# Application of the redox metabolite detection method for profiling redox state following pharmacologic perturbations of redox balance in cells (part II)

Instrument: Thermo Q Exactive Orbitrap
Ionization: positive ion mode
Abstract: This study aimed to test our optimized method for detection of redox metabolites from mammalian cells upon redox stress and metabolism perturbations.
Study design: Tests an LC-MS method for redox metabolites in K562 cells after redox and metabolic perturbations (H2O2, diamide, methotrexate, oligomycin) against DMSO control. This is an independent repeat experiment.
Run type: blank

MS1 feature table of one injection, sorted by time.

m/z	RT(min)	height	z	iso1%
165.091	14.59	3.6e4	-	-
480.829	14.59	3.5e4	-	-
223.096	14.59	3.3e4	-	-
146.165	14.59	3.1e4	-	-
167.034	14.63	4.2e4	-	-
173.117	14.63	3.9e4	-	-
478.840	14.63	3.8e4	-	-
91.054	14.63	3.4e4	-	-
340.915	14.63	2.9e4	-	-
251.070	14.67	3.3e4	-	-
135.080	14.67	3.1e4	-	-
308.892	14.70	5.3e4	-	-
218.984	14.70	3.5e4	-	-
576.410	14.70	2.5e4	-	-
276.933	14.74	4.4e4	-	-
171.101	14.74	4.2e4	-	-
131.162	14.74	4.1e4	-	-
212.164	14.74	4.1e4	-	-
282.893	14.74	4.1e4	-	-
123.055	14.74	4.0e4	-	-
200.173	14.74	3.6e4	-	-
310.310	14.74	3.5e4	-	-
193.134	14.74	3.4e4	-	-
280.175	14.74	3.4e4	-	-
371.315	14.74	3.2e4	-	-
218.139	14.74	3.1e4	-	-
195.138	14.78	5.1e4	-	-
425.287	14.78	4.3e4	-	-
290.268	14.78	4.1e4	-	-
267.172	14.78	3.5e4	-	-
115.095	14.78	3.5e4	-	-
195.983	14.78	3.2e4	-	-
253.127	14.78	3.0e4	-	-
294.206	14.78	2.7e4	-	-
550.217	14.81	5.5e4	-	-
179.064	14.81	5.0e4	-	-
139.017	14.81	4.7e4	-	-
256.263	14.81	4.7e4	-	-
157.086	14.81	4.1e4	-	-
256.958	14.81	3.7e4	-	-
277.179	14.81	3.6e4	-	-
209.190	14.81	2.9e4	-	-
378.905	14.85	5.0e4	-	-
273.960	14.85	4.9e4	-	-
102.091	14.85	4.4e4	-	-
186.149	14.85	3.3e4	-	-
404.847	14.85	3.1e4	-	-
274.274	14.85	3.1e4	-	-
159.065	14.89	4.9e4	-	-
383.217	14.89	4.7e4	-	-
223.169	14.89	4.1e4	-	-
146.165	14.89	3.5e4	-	-
187.097	14.89	3.4e4	-	-
232.169	14.92	4.1e4	-	-
344.034	14.92	4.0e4	-	-
109.101	14.92	3.6e4	-	-
198.128	14.92	3.5e4	-	-
160.097	14.92	3.4e4	-	-
138.091	14.92	3.2e4	-	-
488.358	14.92	3.0e4	-	-
226.159	14.92	2.8e4	-	-
203.007	14.96	4.4e4	-	-
178.123	14.96	4.2e4	-	-
326.146	14.96	4.1e4	-	-
198.906	14.96	3.5e4	-	-
138.976	14.96	3.4e4	-	-
91.054	14.96	3.4e4	-	-
340.915	14.96	3.2e4	-	-
193.122	14.96	3.2e4	-	-
256.175	14.96	3.1e4	-	-
365.207	15.00	4.5e4	-	-
121.040	15.00	4.1e4	-	-
179.128	15.00	3.8e4	-	-
327.078	15.00	3.8e4	-	-
218.984	15.00	3.5e4	-	-
251.070	15.00	3.1e4	-	-
139.018	15.03	5.1e4	-	-
280.904	15.03	5.1e4	-	-
335.157	15.03	4.6e4	-	-
112.967	15.03	4.1e4	-	-
247.165	15.03	2.7e4	-	-
176.989	15.07	4.9e4	-	-
186.185	15.07	4.8e4	-	-
259.956	15.07	4.3e4	-	-
184.961	15.07	4.1e4	-	-
254.994	15.07	3.7e4	-	-
255.232	15.07	3.7e4	-	-
478.840	15.07	3.7e4	-	-
258.922	15.07	3.7e4	-	-
123.080	15.07	3.4e4	-	-
218.139	15.07	3.4e4	-	-
371.315	15.07	3.2e4	-	-
500.821	15.07	3.2e4	-	-
194.140	15.07	2.9e4	-	-
144.066	15.07	2.4e4	-	-
418.860	15.11	4.2e4	-	-
224.164	15.11	3.9e4	-	-
256.175	15.11	3.6e4	-	-
346.031	15.11	3.6e4	-	-
173.117	15.11	3.6e4	-	-
186.149	15.11	3.4e4	-	-
215.164	15.11	3.3e4	-	-
229.235	15.14	5.1e4	-	-
180.159	15.14	3.3e4	-	-
165.091	15.14	3.0e4	-	-
420.850	15.14	2.8e4	-	-
238.165	15.14	2.7e4	-	-
180.102	15.18	4.7e4	-	-
335.157	15.18	4.6e4	-	-
304.175	15.18	4.3e4	-	-
198.112	15.18	4.0e4	-	-
237.169	15.18	4.0e4	-	-
476.306	15.18	3.9e4	-	-
183.138	15.18	3.8e4	-	-
404.847	15.18	3.8e4	-	-
158.081	15.18	3.1e4	-	-
268.893	15.18	3.0e4	-	-
211.097	15.22	4.7e4	-	-
197.117	15.22	3.8e4	-	-
212.164	15.22	3.3e4	-	-
186.944	15.25	4.4e4	-	-
188.129	15.25	4.3e4	-	-
135.080	15.29	4.7e4	-	-
109.101	15.29	3.5e4	-	-
480.829	15.29	3.5e4	-	-
127.112	15.29	3.4e4	-	-
251.070	15.29	3.4e4	-	-
312.907	15.29	3.2e4	-	-
229.143	15.29	2.7e4	-	-
136.112	15.32	4.1e4	-	-
405.300	15.32	4.0e4	-	-
251.200	15.32	4.0e4	-	-
200.201	15.32	3.8e4	-	-
382.865	15.32	3.8e4	-	-
193.122	15.32	3.6e4	-	-
121.101	15.32	3.4e4	-	-
231.159	15.32	3.3e4	-	-
478.839	15.32	3.2e4	-	-
310.310	15.32	3.1e4	-	-
174.112	15.32	3.0e4	-	-
539.163	15.32	3.0e4	-	-
613.181	15.32	2.7e4	-	-
338.919	15.32	2.5e4	-	-
206.089	15.36	4.8e4	-	-
290.269	15.36	4.5e4	-	-
155.118	15.36	4.0e4	-	-
278.268	15.36	3.8e4	-	-
112.967	15.36	3.7e4	-	-
344.868	15.36	3.4e4	-	-
280.175	15.36	3.1e4	-	-
254.994	15.40	4.6e4	-	-
259.190	15.40	4.1e4	-	-
195.138	15.40	4.0e4	-	-
130.086	15.40	3.8e4	-	-
162.099	15.40	3.6e4	-	-
365.206	15.40	3.4e4	-	-
206.067	15.40	3.4e4	-	-
274.944	15.40	3.3e4	-	-
115.095	15.40	3.1e4	-	-
111.117	15.43	5.0e4	-	-
171.101	15.43	4.9e4	-	-
223.064	15.43	4.3e4	-	-
223.096	15.43	4.2e4	-	-
253.967	15.43	3.5e4	-	-
180.110	15.43	3.0e4	-	-
760.218	15.47	4.6e4	-	-
115.075	15.47	4.2e4	-	-
200.173	15.47	4.0e4	-	-
202.144	15.47	3.8e4	-	-
184.961	15.47	3.6e4	-	-
178.035	15.47	3.1e4	-	-
308.891	15.51	4.7e4	-	-
340.895	15.51	4.1e4	-	-
402.870	15.51	3.8e4	-	-
180.159	15.51	3.8e4	-	-
137.096	15.51	3.6e4	-	-
302.886	15.51	3.2e4	-	-
282.893	15.51	2.9e4	-	-
151.075	15.51	2.5e4	-	-
171.101	15.54	4.6e4	-	-
240.931	15.54	3.8e4	-	-
241.216	15.54	3.4e4	-	-
131.086	15.54	3.1e4	-	-
227.164	15.58	4.9e4	-	-
220.133	15.58	4.8e4	-	-
305.251	15.58	3.7e4	-	-
274.944	15.58	3.5e4	-	-
159.100	15.62	4.8e4	-	-
86.060	15.62	4.3e4	-	-
344.034	15.62	4.2e4	-	-
342.872	15.62	4.2e4	-	-
346.031	15.62	4.2e4	-	-
230.175	15.62	3.8e4	-	-
180.102	15.62	3.6e4	-	-
225.185	15.62	3.4e4	-	-
279.180	15.62	3.2e4	-	-
100.979	15.62	2.6e4	-	-
139.018	15.65	4.9e4	-	-
259.956	15.65	4.7e4	-	-
338.907	15.65	4.5e4	-	-
